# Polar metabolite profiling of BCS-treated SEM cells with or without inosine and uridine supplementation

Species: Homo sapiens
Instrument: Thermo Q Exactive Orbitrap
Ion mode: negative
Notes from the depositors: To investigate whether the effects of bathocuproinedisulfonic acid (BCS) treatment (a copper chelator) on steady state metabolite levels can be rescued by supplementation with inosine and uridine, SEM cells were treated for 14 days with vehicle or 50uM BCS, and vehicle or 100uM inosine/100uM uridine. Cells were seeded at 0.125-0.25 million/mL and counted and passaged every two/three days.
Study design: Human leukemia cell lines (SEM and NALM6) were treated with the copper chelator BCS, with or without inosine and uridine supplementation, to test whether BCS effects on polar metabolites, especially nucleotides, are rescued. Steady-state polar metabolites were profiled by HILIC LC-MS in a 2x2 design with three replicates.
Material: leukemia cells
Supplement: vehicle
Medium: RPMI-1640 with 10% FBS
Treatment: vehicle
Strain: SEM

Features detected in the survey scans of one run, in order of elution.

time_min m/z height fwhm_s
15.91 275.041 1.5e4 11
15.91 303.036 1.5e4 12
15.93 174.938 2.5e4 69
15.93 309.984 2.3e4 23
15.93 336.327 2.2e4 13
15.93 223.029 2.1e4 13
15.93 481.977 2.1e4 10
15.95 263.475 1.9e4 10
15.95 85.004 1.7e4 33
15.95 237.872 1.5e4 9
15.97 128.037 7.1e5 17
15.97 167.000 2.4e4 18
15.97 123.058 2.3e4 15
15.99 381.988 2.1e5 24
15.99 104.036 1.7e4 11
15.99 154.089 1.7e4 9
16.01 80.965 5.3e5 13
16.01 219.940 1.8e4 12
16.03 269.131 2.2e4 28
16.03 233.030 1.9e4 12
16.03 213.187 1.8e4 17
16.05 297.917 2.0e4 9
16.05 174.909 1.7e4 17
16.05 224.057 1.6e4 12
16.05 139.009 1.6e4 9
16.08 99.009 3.8e5 43
16.08 238.892 2.5e4 111
16.08 258.008 2.4e4 18
16.08 123.021 1.7e4 15
16.08 252.994 1.6e4 9
16.10 121.001 2.3e4 17
16.10 327.181 1.8e4 10
16.10 144.977 1.8e4 17
16.10 360.971 1.6e4 7
16.12 236.912 4.4e4 171
16.12 199.026 2.9e4 17
16.12 276.901 2.3e4 29
16.12 175.036 2.1e4 9
16.12 126.906 1.7e4 13
16.12 166.024 1.5e4 7
16.14 112.989 1.6e5 12
16.14 533.059 6.6e4 17
16.14 167.000 2.3e4 22
16.14 155.036 1.6e4 9
16.14 139.977 1.5e4 6
16.16 197.997 2.4e4 20
16.16 279.939 1.7e4 9
16.16 395.172 1.7e4 6
16.18 127.005 3.5e5 20
16.18 135.946 4.1e4 67
16.18 103.040 2.2e4 20
16.18 298.886 1.9e4 11
16.18 155.073 1.7e4 11
16.18 153.993 1.6e4 10
16.18 204.031 1.6e4 10
16.18 165.032 1.5e4 10
16.20 312.894 3.0e4 103
16.20 124.005 2.7e4 48
16.20 174.964 2.6e4 21
16.20 172.026 2.5e4 57
16.20 102.020 2.3e4 27
16.20 459.042 1.6e4 6
16.22 212.975 1.7e4 22
16.24 145.016 4.3e5 13
16.24 261.966 7.7e4 43
16.24 265.148 4.0e4 123
16.24 134.962 3.0e4 106
16.24 269.212 1.9e4 64
16.26 157.015 6.0e4 35
16.26 214.072 1.8e4 15
16.26 293.997 1.7e4 18
16.26 199.098 1.7e4 17
16.28 193.025 2.8e4 39
16.28 189.041 2.3e4 68
16.28 287.953 1.8e4 20
16.28 126.987 1.8e4 12
16.28 194.902 1.5e4 22
16.30 80.965 5.4e5 20
16.30 139.977 2.0e4 15
16.30 239.020 1.7e4 23
16.32 124.989 1.6e4 10
16.34 297.917 2.5e4 37
16.34 174.909 2.1e4 48
16.34 174.938 2.0e4 6
16.34 398.967 1.9e4 20
16.34 226.182 1.9e4 22
16.34 131.073 1.6e4 17
16.34 436.828 1.6e4 10
16.34 211.146 1.5e4 16
16.34 284.974 1.5e4 20
16.34 484.879 1.5e4 13
16.34 165.998 1.5e4 10
16.36 328.925 1.1e5 125
16.36 394.757 1.9e4 40
16.36 395.173 1.9e4 12
16.38 369.987 4.7e4 20
16.38 175.087 2.5e4 65
16.38 485.133 1.8e4 13
16.38 199.955 1.7e4 43
16.38 183.000 1.5e4 18
